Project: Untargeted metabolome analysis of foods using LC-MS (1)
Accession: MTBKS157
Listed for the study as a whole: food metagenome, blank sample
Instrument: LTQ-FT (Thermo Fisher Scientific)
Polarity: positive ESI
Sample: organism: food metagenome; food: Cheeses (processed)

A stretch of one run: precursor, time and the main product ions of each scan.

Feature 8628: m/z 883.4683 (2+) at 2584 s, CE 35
1522.843 | 999
1303.688 | 379
1059.570 | 295
733.995 | 255
652.440 | 165
1523.895 | 116
707.367 | 68
1060.756 | 67
810.412 | 50
1223.724 | 45

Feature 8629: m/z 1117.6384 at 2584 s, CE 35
970.675 | 999
971.657 | 538
1100.744 | 523
662.530 | 482
952.600 | 340
1101.682 | 247
953.586 | 227
1099.920 | 205
663.557 | 156
779.526 | 93

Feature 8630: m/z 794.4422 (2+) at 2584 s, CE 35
1117.682 | 999
567.456 | 568
471.260 | 504
776.521 | 475
584.412 | 354
777.607 | 299
358.232 | 201
681.156 | 193
646.562 | 177
663.450 | 143

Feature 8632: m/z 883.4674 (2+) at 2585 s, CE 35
1522.827 | 999
1523.838 | 587
734.150 | 414
1303.678 | 364
652.598 | 321
1059.597 | 263
1304.801 | 215
1060.627 | 139
707.420 | 117
810.621 | 87

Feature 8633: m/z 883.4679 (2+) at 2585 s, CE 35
1522.833 | 999
1303.687 | 429
733.982 | 327
1059.582 | 254
652.479 | 183
1523.847 | 89
707.438 | 87
810.529 | 72
783.601 | 68
1060.656 | 62

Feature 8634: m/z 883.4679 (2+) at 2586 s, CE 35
1522.767 | 999
1523.829 | 822
734.200 | 461
1303.666 | 414
1524.850 | 344
1059.569 | 297
652.575 | 278
1304.773 | 264
1060.683 | 233
810.680 | 161

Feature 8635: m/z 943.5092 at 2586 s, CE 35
796.464 | 999
813.445 | 591
795.459 | 582
797.432 | 395
814.420 | 327
779.400 | 235
927.491 | 190
794.712 | 148
812.563 | 145
683.324 | 143

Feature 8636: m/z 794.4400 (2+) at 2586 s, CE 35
567.428 | 999
681.320 | 932
776.599 | 838
584.449 | 740
471.218 | 581
357.874 | 428
664.304 | 426
863.212 | 370
766.395 | 278
646.634 | 253

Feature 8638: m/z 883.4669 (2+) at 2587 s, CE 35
1522.809 | 999
1523.857 | 836
734.172 | 516
1303.701 | 431
652.620 | 312
1304.734 | 305
1059.597 | 297
1524.860 | 270
707.366 | 139
1060.585 | 133

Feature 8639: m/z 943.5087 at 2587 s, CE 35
796.412 | 999
795.497 | 596
813.492 | 548
797.461 | 492
814.435 | 390
779.456 | 225
927.442 | 220
812.626 | 167
716.377 | 135
683.393 | 134

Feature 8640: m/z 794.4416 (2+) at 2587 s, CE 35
1117.666 | 999
471.185 | 281
777.422 | 106
776.528 | 96
567.398 | 87
847.569 | 56
340.124 | 55
584.401 | 50
646.553 | 45
664.385 | 34

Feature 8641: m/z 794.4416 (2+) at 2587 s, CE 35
777.603 | 999
778.560 | 745
567.398 | 404
664.332 | 335
681.384 | 287
549.181 | 277
471.455 | 247
585.391 | 218
945.653 | 197
438.731 | 186

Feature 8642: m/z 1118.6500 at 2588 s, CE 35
970.654 | 999
662.543 | 546
971.658 | 517
1100.728 | 471
952.652 | 398
1101.702 | 263
953.614 | 260
1099.684 | 192
663.625 | 149
935.734 | 102

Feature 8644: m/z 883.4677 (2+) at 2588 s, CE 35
1522.777 | 999
1523.797 | 878
734.175 | 452
1303.659 | 423
1524.935 | 341
652.641 | 338
1304.726 | 267
1059.542 | 260
1060.559 | 234
735.065 | 131

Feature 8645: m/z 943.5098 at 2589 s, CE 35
796.419 | 999
813.444 | 744
795.483 | 726
797.434 | 256
779.416 | 198
927.410 | 196
814.431 | 195
794.687 | 166
683.349 | 161
909.448 | 146

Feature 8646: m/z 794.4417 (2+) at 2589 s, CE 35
778.388 | 999
567.462 | 653
568.451 | 523
664.177 | 418
965.485 | 388
471.535 | 375
776.491 | 349
645.657 | 286
584.555 | 269
454.367 | 258

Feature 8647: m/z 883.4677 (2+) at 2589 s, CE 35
1523.848 | 999
734.574 | 450
1524.840 | 397
1304.736 | 277
652.834 | 188
1522.931 | 177
1060.634 | 175
1305.700 | 151
1303.799 | 146
1059.585 | 122

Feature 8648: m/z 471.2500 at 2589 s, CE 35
340.031 | 999
453.180 | 539
231.209 | 167
312.125 | 158
424.945 | 149
321.996 | 11

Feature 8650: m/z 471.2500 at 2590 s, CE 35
340.038 | 999
453.066 | 467
312.140 | 147
231.158 | 146
424.980 | 88
437.514 | 10

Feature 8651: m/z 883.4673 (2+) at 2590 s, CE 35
1523.871 | 999
1524.823 | 474
734.366 | 345
1304.728 | 330
652.769 | 242
1060.642 | 225
1522.939 | 219
735.113 | 191
1059.605 | 158
1305.741 | 130

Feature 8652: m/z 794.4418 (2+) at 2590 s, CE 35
778.250 | 999
567.462 | 850
584.510 | 488
776.483 | 459
358.046 | 457
777.370 | 433
471.425 | 331
664.544 | 330
453.153 | 324
681.453 | 305

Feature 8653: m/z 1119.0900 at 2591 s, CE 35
971.684 | 999
1101.662 | 637
953.695 | 396
663.529 | 368
883.435 | 345
970.778 | 268
662.547 | 212
972.677 | 207
1100.675 | 163
936.512 | 112

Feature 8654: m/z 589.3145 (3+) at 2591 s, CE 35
762.028 | 999
783.541 | 335
652.501 | 300
734.041 | 233
753.065 | 153
244.227 | 90
747.964 | 43
463.169 | 38
810.560 | 37
530.398 | 35

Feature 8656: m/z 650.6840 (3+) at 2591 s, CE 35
852.863 | 999
817.059 | 377
817.668 | 292
568.968 | 205
247.081 | 45
318.192 | 32
545.320 | 31
1862.792 | 28
219.158 | 23
768.659 | 19

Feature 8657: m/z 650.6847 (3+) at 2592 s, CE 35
852.701 | 999
817.225 | 641
568.902 | 189
1933.598 | 77
246.999 | 58
318.118 | 41
545.317 | 30
1943.017 | 26
1889.252 | 25
1832.953 | 21

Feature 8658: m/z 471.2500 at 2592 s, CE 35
340.059 | 999
453.195 | 513
231.173 | 150
312.186 | 145
425.110 | 118

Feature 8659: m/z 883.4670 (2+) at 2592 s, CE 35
1523.830 | 999
1524.802 | 471
734.434 | 411
1304.705 | 377
652.871 | 246
1060.649 | 219
1522.872 | 209
1059.608 | 143
1305.744 | 143
1303.735 | 134

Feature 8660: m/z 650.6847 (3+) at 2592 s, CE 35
852.824 | 999
817.330 | 650
569.019 | 272
853.588 | 225
818.203 | 115
247.001 | 69
545.420 | 38
318.158 | 33
219.155 | 31
1950.799 | 29

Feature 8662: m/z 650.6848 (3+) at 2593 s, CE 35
852.859 | 999
817.257 | 574
568.955 | 193
247.036 | 49
818.156 | 40
318.026 | 32
1922.402 | 23
545.209 | 23
219.202 | 17
768.642 | 14

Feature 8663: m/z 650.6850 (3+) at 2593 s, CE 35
852.727 | 999
817.168 | 696
568.850 | 178
318.183 | 46
247.040 | 44
545.265 | 34
219.153 | 32
902.387 | 24
853.879 | 21
845.834 | 18

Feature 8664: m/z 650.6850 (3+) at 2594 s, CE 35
852.854 | 999
817.327 | 697
569.016 | 215
853.672 | 160
818.188 | 109
247.021 | 51
219.143 | 34
318.184 | 31
902.372 | 20
545.381 | 20

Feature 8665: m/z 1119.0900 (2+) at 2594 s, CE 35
971.677 | 999
1991.943 | 401
1101.764 | 383
663.539 | 324
953.653 | 305
970.764 | 252
662.522 | 222
1960.774 | 196
883.543 | 191
972.787 | 174

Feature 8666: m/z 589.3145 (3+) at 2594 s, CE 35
762.150 | 999
783.701 | 292
652.591 | 233
734.185 | 212
753.165 | 159
244.131 | 102
748.123 | 49
763.052 | 41
530.568 | 40
463.133 | 35

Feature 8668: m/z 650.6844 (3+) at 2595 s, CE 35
852.574 | 999
853.183 | 829
817.650 | 598
816.981 | 586
568.953 | 281
1881.774 | 91
247.023 | 90
318.188 | 56
219.105 | 40
1786.980 | 37

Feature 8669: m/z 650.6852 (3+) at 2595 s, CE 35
852.726 | 999
817.175 | 605
568.866 | 203
246.991 | 53
545.164 | 37
318.168 | 27
695.173 | 21
219.083 | 19
853.763 | 19
902.318 | 17

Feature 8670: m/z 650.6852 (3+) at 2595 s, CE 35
817.293 | 999
853.225 | 978
852.568 | 848
568.996 | 337
818.176 | 143
247.016 | 91
318.077 | 65
854.182 | 61
219.155 | 51
545.371 | 44

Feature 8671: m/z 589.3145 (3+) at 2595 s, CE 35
762.002 | 999
783.511 | 280
652.501 | 252
734.029 | 237
753.062 | 163
244.206 | 86
810.612 | 47
748.017 | 47
463.185 | 37
712.434 | 34

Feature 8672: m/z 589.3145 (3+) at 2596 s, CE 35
762.151 | 999
783.629 | 334
652.595 | 296
734.149 | 253
753.165 | 186
244.108 | 80
747.959 | 41
463.183 | 37
300.029 | 36
530.438 | 33

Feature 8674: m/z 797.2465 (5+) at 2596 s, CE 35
766.735 | 999
1990.025 | 994
748.893 | 832
1021.947 | 601
920.567 | 440
998.329 | 429
724.227 | 403
965.342 | 393
916.135 | 365
1884.668 | 189

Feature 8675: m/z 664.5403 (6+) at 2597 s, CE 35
613.605 | 999
748.977 | 810
766.781 | 766
599.423 | 587
724.162 | 441
920.507 | 398
965.261 | 389
916.289 | 354
687.377 | 300
460.977 | 276

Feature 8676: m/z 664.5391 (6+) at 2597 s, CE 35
613.614 | 999
749.027 | 821
766.821 | 689
724.255 | 499
599.381 | 470
920.539 | 383
965.218 | 324
461.012 | 314
916.336 | 290
687.535 | 253

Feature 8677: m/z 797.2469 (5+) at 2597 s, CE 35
766.725 | 999
1022.025 | 851
748.943 | 820
920.572 | 463
965.300 | 410
724.181 | 367
998.350 | 335
916.297 | 310
1999.320 | 180
717.204 | 164

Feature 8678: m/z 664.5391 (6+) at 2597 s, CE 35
613.519 | 999
748.874 | 939
766.678 | 664
965.265 | 531
724.122 | 507
920.542 | 424
599.322 | 404
916.177 | 371
1857.037 | 317
460.998 | 289

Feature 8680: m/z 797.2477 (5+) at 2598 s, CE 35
766.700 | 999
748.961 | 891
1022.035 | 583
998.194 | 413
965.254 | 389
920.525 | 357
916.191 | 224
724.359 | 218
1986.733 | 133
921.577 | 129

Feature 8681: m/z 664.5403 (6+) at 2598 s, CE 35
613.569 | 999
748.984 | 907
766.781 | 614
599.356 | 582
965.271 | 510
724.174 | 377
920.504 | 367
916.060 | 295
460.962 | 289
687.484 | 261

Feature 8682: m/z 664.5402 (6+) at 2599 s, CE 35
748.919 | 999
613.539 | 981
599.268 | 671
766.673 | 603
965.180 | 512
920.550 | 509
724.150 | 449
916.197 | 348
460.979 | 315
1998.584 | 311

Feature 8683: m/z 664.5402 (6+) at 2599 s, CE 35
613.602 | 999
748.975 | 898
766.895 | 724
965.549 | 534
599.432 | 501
724.344 | 483
916.244 | 461
920.596 | 432
650.708 | 382
460.994 | 296

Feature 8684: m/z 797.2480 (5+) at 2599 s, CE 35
766.818 | 999
749.000 | 852
1021.959 | 727
920.558 | 378
998.618 | 345
724.154 | 292
916.250 | 287
965.632 | 273
717.142 | 145
921.598 | 124

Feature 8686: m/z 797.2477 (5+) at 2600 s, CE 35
766.679 | 999
748.940 | 894
965.208 | 612
1021.982 | 564
920.543 | 486
1982.847 | 324
724.136 | 324
998.231 | 302
916.159 | 253
1982.219 | 188

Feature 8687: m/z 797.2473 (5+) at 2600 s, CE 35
766.659 | 999
748.766 | 860
965.191 | 540
1021.852 | 538
1968.074 | 500
920.501 | 451
998.259 | 414
916.275 | 372
1834.742 | 276
724.121 | 214

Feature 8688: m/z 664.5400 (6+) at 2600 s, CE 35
613.643 | 999
748.952 | 915
766.755 | 573
724.155 | 485
965.335 | 467
599.286 | 457
916.406 | 454
920.539 | 397
1960.622 | 279
650.691 | 266

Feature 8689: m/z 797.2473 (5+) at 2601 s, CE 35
766.743 | 999
748.919 | 861
1021.954 | 703
998.309 | 513
965.408 | 462
920.531 | 416
724.092 | 260
916.223 | 243
1991.113 | 227
717.404 | 156

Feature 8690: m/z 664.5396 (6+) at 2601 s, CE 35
613.595 | 999
748.926 | 873
766.721 | 695
965.235 | 514
920.565 | 468
599.264 | 394
916.256 | 351
724.106 | 321
687.425 | 282
650.638 | 241

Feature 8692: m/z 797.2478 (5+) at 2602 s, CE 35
766.658 | 999
1021.915 | 740
748.884 | 521
1976.193 | 455
920.568 | 368
998.350 | 327
1976.947 | 323
965.105 | 317
1961.948 | 302
1998.773 | 282

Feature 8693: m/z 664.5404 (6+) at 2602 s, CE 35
749.058 | 999
613.655 | 939
766.752 | 694
724.203 | 550
965.446 | 450
920.556 | 435
599.451 | 415
687.432 | 305
916.283 | 303
650.792 | 240

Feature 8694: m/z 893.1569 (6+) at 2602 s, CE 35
567.389 | 999
1947.319 | 871
566.352 | 644
981.875 | 450
850.295 | 429
804.978 | 418
846.743 | 371
550.293 | 356
549.236 | 264
843.742 | 228

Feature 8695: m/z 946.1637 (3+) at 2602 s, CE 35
1304.496 | 999
1122.304 | 259
918.766 | 119
1295.428 | 69
1000.252 | 54
1001.534 | 49
594.417 | 36
1985.072 | 36
1305.425 | 34
1900.458 | 31

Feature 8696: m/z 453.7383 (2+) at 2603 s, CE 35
741.503 | 999
435.395 | 900
662.490 | 883
371.256 | 616
322.215 | 388
472.211 | 345
445.409 | 342
444.572 | 270
548.462 | 252
663.523 | 236

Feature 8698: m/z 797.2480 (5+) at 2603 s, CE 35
766.608 | 999
1920.227 | 528
965.230 | 447
1021.768 | 444
748.956 | 431
998.212 | 389
920.553 | 310
1997.677 | 260
916.182 | 186
1975.638 | 148

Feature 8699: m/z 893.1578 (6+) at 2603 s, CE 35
567.383 | 999
566.360 | 635
1889.048 | 348
550.411 | 293
850.309 | 245
549.416 | 243
981.908 | 225
846.677 | 204
539.445 | 195
568.380 | 184

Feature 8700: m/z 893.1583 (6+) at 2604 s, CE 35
567.377 | 999
566.362 | 594
550.365 | 321
549.373 | 192
539.452 | 185
568.392 | 152
1905.682 | 121
538.457 | 117
454.307 | 86
453.369 | 82

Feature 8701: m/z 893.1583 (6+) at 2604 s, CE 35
846.795 | 999
1960.141 | 919
850.466 | 893
982.295 | 711
805.042 | 662
736.744 | 635
843.862 | 597
1997.466 | 532
1207.031 | 502
567.384 | 380

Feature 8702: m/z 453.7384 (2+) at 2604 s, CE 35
741.462 | 999
435.345 | 949
662.502 | 752
371.172 | 518
445.075 | 477
322.216 | 315
472.321 | 282
663.454 | 218
585.227 | 211
548.438 | 204

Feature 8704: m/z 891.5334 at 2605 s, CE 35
566.423 | 999
549.273 | 376
538.363 | 199
453.187 | 149
532.317 | 86
326.276 | 76
521.279 | 74
663.431 | 47
873.734 | 44
874.682 | 43

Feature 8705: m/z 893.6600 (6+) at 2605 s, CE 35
567.350 | 999
566.369 | 679
550.304 | 337
568.349 | 241
549.425 | 217
539.351 | 198
538.341 | 143
1959.359 | 140
454.329 | 110
453.274 | 90

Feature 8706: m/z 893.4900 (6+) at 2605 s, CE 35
567.349 | 999
566.381 | 584
550.364 | 348
1952.030 | 247
549.306 | 214
539.436 | 197
568.436 | 124
538.387 | 114
454.312 | 106
533.379 | 106

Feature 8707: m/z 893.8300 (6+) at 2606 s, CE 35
981.824 | 999
805.119 | 832
846.779 | 750
843.891 | 537
736.674 | 530
567.383 | 481
850.799 | 467
1981.293 | 440
850.189 | 362
568.450 | 341

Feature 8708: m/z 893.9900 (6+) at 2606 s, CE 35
982.037 | 999
846.848 | 946
1994.307 | 855
805.103 | 683
850.723 | 619
737.036 | 596
843.801 | 408
1206.777 | 339
1015.935 | 312
850.121 | 296

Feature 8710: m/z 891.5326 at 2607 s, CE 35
566.358 | 999
549.325 | 323
538.373 | 211
453.309 | 122
532.322 | 90
521.356 | 70
326.230 | 57
663.445 | 41
548.658 | 37
340.288 | 37

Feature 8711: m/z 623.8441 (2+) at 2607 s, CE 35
541.391 | 999
532.568 | 853
322.241 | 367
794.506 | 327
1063.621 | 306
905.586 | 298
1018.615 | 232
435.348 | 211
523.812 | 203
907.291 | 196

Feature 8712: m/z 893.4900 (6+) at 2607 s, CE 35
567.378 | 999
566.366 | 592
550.334 | 354
549.343 | 218
539.424 | 176
568.334 | 145
538.408 | 130
1999.834 | 99
454.336 | 91
453.260 | 89

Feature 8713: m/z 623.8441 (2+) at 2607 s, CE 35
541.510 | 999
532.940 | 487
322.205 | 314
532.264 | 264
794.488 | 195
1063.595 | 179
907.555 | 168
905.592 | 158
908.444 | 146
435.370 | 142

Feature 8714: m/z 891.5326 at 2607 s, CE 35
566.359 | 999
567.443 | 321
549.366 | 318
538.428 | 191
453.290 | 126
550.384 | 111
532.355 | 81
326.289 | 80
521.453 | 59
548.709 | 44

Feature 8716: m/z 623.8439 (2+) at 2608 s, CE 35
541.311 | 999
532.555 | 742
322.279 | 400
794.428 | 333
907.305 | 330
905.583 | 260
1063.633 | 248
662.501 | 229
1018.683 | 198
435.329 | 192

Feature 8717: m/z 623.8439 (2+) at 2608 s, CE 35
541.520 | 999
532.604 | 621
322.299 | 285
794.442 | 218
1063.626 | 189
523.951 | 174
907.573 | 161
1018.676 | 160
905.591 | 157
435.369 | 139

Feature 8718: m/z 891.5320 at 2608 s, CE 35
566.350 | 999
549.319 | 361
538.402 | 213
453.202 | 129
326.264 | 82
521.461 | 75
532.406 | 64
340.320 | 46
663.438 | 46
548.664 | 38

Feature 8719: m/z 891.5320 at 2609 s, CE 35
566.324 | 999
549.303 | 365
567.468 | 269
538.401 | 184
453.264 | 116
550.419 | 97
532.343 | 86
326.258 | 69
539.473 | 59
663.467 | 55

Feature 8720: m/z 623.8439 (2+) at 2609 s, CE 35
541.536 | 999
532.621 | 515
322.266 | 250
533.437 | 245
907.151 | 184
908.393 | 158
510.106 | 141
1063.680 | 126
794.383 | 108
905.687 | 107

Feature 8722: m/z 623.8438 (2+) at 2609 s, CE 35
541.400 | 999
532.551 | 769
322.252 | 342
794.411 | 289
1063.660 | 247
905.577 | 230
662.493 | 210
606.271 | 200
908.409 | 183
907.440 | 181

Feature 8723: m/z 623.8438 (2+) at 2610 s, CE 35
541.492 | 999
532.949 | 496
532.282 | 343
322.290 | 337
794.538 | 194
907.556 | 165
1063.621 | 165
510.055 | 160
908.456 | 148
905.600 | 146

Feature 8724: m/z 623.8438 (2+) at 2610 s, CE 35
541.530 | 999
532.566 | 727
322.239 | 294
794.511 | 203
435.311 | 158
1063.572 | 150
795.440 | 145
908.448 | 145
542.483 | 131
907.435 | 121

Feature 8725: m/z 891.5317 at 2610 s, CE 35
566.381 | 999
549.369 | 309
567.430 | 263
538.451 | 183
453.186 | 149
550.354 | 92
326.273 | 67
532.355 | 65
521.360 | 63
539.467 | 47

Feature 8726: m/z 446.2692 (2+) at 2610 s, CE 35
566.268 | 999
326.323 | 425
663.750 | 207
545.047 | 203
408.891 | 175
201.121 | 76
412.305 | 68
480.149 | 65
296.076 | 60
403.318 | 60

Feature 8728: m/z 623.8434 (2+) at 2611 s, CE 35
541.539 | 999
533.051 | 437
532.295 | 351
322.234 | 289
907.448 | 192
794.452 | 175
1063.626 | 166
905.518 | 156
908.431 | 147
510.143 | 140

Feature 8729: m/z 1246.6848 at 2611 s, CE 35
1228.744 | 999
1099.671 | 283
1081.628 | 186
1229.787 | 177
1117.702 | 150
662.609 | 122
794.453 | 53
1211.770 | 53
1063.718 | 23
1018.678 | 22

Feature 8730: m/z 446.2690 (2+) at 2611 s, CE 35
566.483 | 999
326.232 | 474
436.861 | 225
429.570 | 213
435.028 | 161
727.769 | 149
479.550 | 107
441.197 | 96
437.795 | 87
386.191 | 55

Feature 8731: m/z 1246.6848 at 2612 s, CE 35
1228.746 | 999
1229.744 | 710
1099.701 | 272
1081.663 | 159
1117.669 | 157
662.509 | 154
1100.773 | 141
1082.666 | 97
1230.766 | 92
1118.709 | 63

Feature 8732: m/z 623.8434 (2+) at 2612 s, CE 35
541.727 | 999
533.033 | 765
542.498 | 280
322.265 | 236
1064.801 | 234
908.363 | 202
510.519 | 201
795.456 | 170
909.449 | 166
323.236 | 157

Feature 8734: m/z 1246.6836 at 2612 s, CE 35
1228.743 | 999
1099.763 | 235
1229.785 | 186
1081.688 | 173
1117.775 | 135
662.511 | 104
1211.836 | 67
794.496 | 64
888.596 | 31
645.500 | 28

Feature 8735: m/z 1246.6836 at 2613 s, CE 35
1228.741 | 999
1229.787 | 787
1099.677 | 275
662.484 | 175
1081.663 | 166
1117.679 | 155
1100.748 | 125
1082.674 | 91
1230.767 | 90
1211.770 | 85

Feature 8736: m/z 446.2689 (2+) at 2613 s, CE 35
566.405 | 999
326.318 | 488
479.745 | 24
416.415 | 23
610.984 | 21
549.498 | 11
555.211 | 11

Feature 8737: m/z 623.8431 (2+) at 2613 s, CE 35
541.764 | 999
533.521 | 490
532.713 | 489
542.491 | 352
322.269 | 348
1064.631 | 207
908.499 | 180
906.683 | 148
795.553 | 146
909.529 | 141

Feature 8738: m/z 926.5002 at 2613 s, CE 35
682.443 | 999
654.462 | 102
583.385 | 57
554.374 | 51
827.465 | 49
665.491 | 40
730.480 | 39
455.411 | 36
486.298 | 21
552.249 | 20

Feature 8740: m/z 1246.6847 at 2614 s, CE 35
1228.763 | 999
1099.675 | 253
1229.810 | 155
1081.669 | 153
1117.780 | 149
662.512 | 114
1211.805 | 52
794.458 | 45
795.482 | 36
1018.570 | 20

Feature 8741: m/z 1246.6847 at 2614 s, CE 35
1228.736 | 999
1229.755 | 766
1099.716 | 266
1081.686 | 175
1117.718 | 138
1100.756 | 129
662.483 | 129
1230.781 | 96
1082.693 | 90
1118.811 | 72

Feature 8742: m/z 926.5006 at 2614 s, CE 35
682.436 | 999
654.479 | 98
583.487 | 69
554.406 | 51
827.532 | 48
730.426 | 43
455.401 | 35
665.611 | 35
486.389 | 25
908.558 | 20

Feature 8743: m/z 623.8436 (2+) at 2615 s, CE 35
541.793 | 999
532.775 | 480
533.414 | 377
542.468 | 312
322.223 | 258
1064.645 | 210
524.443 | 174
795.515 | 161
606.702 | 159
909.542 | 151

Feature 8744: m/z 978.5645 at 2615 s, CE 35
653.359 | 999
635.400 | 614
778.457 | 381
636.357 | 213
618.372 | 139
522.302 | 89
453.336 | 74
326.251 | 70
340.208 | 38
750.505 | 35

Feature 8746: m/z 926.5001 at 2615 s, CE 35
682.409 | 999
654.464 | 97
583.473 | 69
554.469 | 59
827.568 | 44
730.466 | 35
665.445 | 32
455.363 | 31
908.522 | 23
552.289 | 20

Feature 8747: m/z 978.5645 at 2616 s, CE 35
653.398 | 999
635.368 | 590
778.459 | 344
636.384 | 215
522.249 | 90
618.369 | 85
453.252 | 78
326.275 | 65
340.218 | 36
750.510 | 35

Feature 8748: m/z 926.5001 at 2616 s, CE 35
682.455 | 999
683.453 | 475
654.512 | 85
554.425 | 58
655.552 | 55
583.474 | 52
730.397 | 42
827.479 | 36
665.442 | 33
909.511 | 30

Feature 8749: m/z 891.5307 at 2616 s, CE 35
567.383 | 999
566.389 | 542
550.352 | 323
549.289 | 220
539.439 | 178
568.406 | 175
538.424 | 131
454.281 | 90
453.300 | 87
533.333 | 73

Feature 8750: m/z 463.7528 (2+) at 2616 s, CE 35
682.453 | 999
245.153 | 298
554.458 | 138
373.276 | 67
441.250 | 30
455.006 | 18
355.321 | 13
486.278 | 11

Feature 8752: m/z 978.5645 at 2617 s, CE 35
653.344 | 999
635.382 | 565
778.500 | 387
636.436 | 211
618.382 | 95
522.193 | 90
453.272 | 80
326.253 | 58
340.265 | 38
960.599 | 34

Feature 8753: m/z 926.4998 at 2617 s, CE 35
682.473 | 999
683.445 | 380
654.458 | 70
583.382 | 61
554.412 | 58
730.414 | 42
665.466 | 41
655.556 | 40
455.315 | 36
827.444 | 29

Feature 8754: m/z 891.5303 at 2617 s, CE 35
567.384 | 999
566.407 | 612
550.345 | 317
539.444 | 212
549.393 | 204
568.446 | 197
453.360 | 129
538.442 | 123
454.327 | 99
533.384 | 87

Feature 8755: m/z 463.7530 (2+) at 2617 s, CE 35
682.450 | 999
245.158 | 288
554.444 | 137
373.188 | 61
441.196 | 21
455.079 | 12

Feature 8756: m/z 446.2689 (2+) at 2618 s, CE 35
566.383 | 999
326.228 | 537
567.315 | 90
327.395 | 18

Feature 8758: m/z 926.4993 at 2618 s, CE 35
682.488 | 999
683.426 | 508
654.456 | 76
583.395 | 63
655.476 | 56
554.362 | 54
665.473 | 48
730.468 | 42
584.435 | 35
455.394 | 34

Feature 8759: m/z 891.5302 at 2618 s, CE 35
567.362 | 999
566.360 | 618
550.344 | 360
549.369 | 203
568.334 | 194
539.395 | 193
538.370 | 115
453.352 | 101
454.310 | 99
326.248 | 75

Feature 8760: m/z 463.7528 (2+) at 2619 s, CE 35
682.434 | 999
245.081 | 309
554.357 | 125
373.225 | 72
441.276 | 25

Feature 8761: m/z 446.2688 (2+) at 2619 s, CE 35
566.350 | 999
326.215 | 509
567.435 | 101
327.290 | 33

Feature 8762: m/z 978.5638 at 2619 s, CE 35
653.367 | 999
635.433 | 543
778.457 | 357
636.410 | 280
654.408 | 139
618.369 | 97
453.278 | 74
522.244 | 73
779.446 | 70
326.247 | 67

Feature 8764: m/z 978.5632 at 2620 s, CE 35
653.393 | 999
635.427 | 519
778.489 | 333
636.397 | 282
654.394 | 120
522.260 | 80
618.432 | 72
326.269 | 70
453.332 | 68
779.541 | 66

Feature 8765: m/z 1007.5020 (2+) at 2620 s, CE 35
1599.809 | 999
1883.828 | 258
415.236 | 174
896.705 | 155
1600.790 | 152
1987.871 | 133
1689.816 | 132
1479.664 | 122
1581.723 | 120
1950.604 | 120

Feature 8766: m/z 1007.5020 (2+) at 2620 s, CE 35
1599.791 | 999
1600.787 | 792
1934.830 | 241
415.310 | 230
896.811 | 220
1995.668 | 154
1979.563 | 133
1689.736 | 130
905.568 | 126
1582.727 | 124

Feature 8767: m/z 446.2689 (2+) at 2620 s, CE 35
566.363 | 999
326.230 | 524
567.404 | 96
327.343 | 21
437.427 | 10

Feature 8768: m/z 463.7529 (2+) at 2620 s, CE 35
682.389 | 999
245.128 | 344
683.498 | 227
554.361 | 148
373.159 | 82
441.371 | 26
555.454 | 26
455.078 | 16
486.238 | 13
355.281 | 10
